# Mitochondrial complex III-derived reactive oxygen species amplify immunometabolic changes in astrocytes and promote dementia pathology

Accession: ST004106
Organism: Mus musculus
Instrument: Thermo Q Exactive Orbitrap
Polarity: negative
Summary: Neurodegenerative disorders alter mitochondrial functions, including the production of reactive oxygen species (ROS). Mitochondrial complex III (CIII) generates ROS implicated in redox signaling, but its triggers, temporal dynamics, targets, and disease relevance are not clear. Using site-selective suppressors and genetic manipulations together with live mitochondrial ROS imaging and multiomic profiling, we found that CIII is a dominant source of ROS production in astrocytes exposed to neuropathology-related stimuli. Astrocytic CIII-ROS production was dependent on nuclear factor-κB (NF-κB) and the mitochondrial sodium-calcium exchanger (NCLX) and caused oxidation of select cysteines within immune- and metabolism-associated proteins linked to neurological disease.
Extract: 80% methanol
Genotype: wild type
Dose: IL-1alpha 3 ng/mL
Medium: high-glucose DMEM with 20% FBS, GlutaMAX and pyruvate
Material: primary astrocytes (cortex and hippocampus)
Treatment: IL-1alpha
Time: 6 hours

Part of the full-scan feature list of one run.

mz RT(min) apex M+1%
313.462 13.24 2.7e5 -
112.986 13.24 1.6e5 -
349.054 13.24 1.4e5 -
236.987 13.24 1.1e5 -
565.962 13.24 1.0e5 -
159.066 13.24 7.9e4 -
212.980 13.24 6.4e4 -
361.452 13.24 6.3e4 -
313.964 13.24 5.0e4 -
417.019 13.24 4.9e4 -
879.432 13.24 4.8e4 -
217.003 13.24 4.7e4 -
287.476 13.24 4.0e4 -
546.502 13.26 2.3e5 45
392.903 13.26 8.3e4 -
506.026 13.26 7.8e4 -
636.925 13.26 5.9e4 -
283.461 13.26 5.5e4 -
859.972 13.26 5.3e4 -
156.998 13.26 5.3e4 -
308.968 13.26 5.0e4 -
841.431 13.26 4.3e4 -
890.418 13.26 4.2e4 97
988.392 13.26 4.1e4 -
156.005 13.26 3.8e4 -
535.037 13.28 2.0e5 15
725.911 13.28 1.7e5 -
647.916 13.28 1.3e5 -
109.041 13.28 1.2e5 -
609.961 13.28 1.1e5 -
595.491 13.28 7.5e4 -
136.991 13.28 6.9e4 -
334.481 13.28 6.6e4 -
685.912 13.28 6.5e4 65
588.027 13.28 4.6e4 -
227.202 13.28 4.5e4 -
781.955 13.28 4.2e4 -
172.098 13.28 3.5e4 -
428.026 13.28 3.5e4 -
75.009 13.30 3.6e5 -
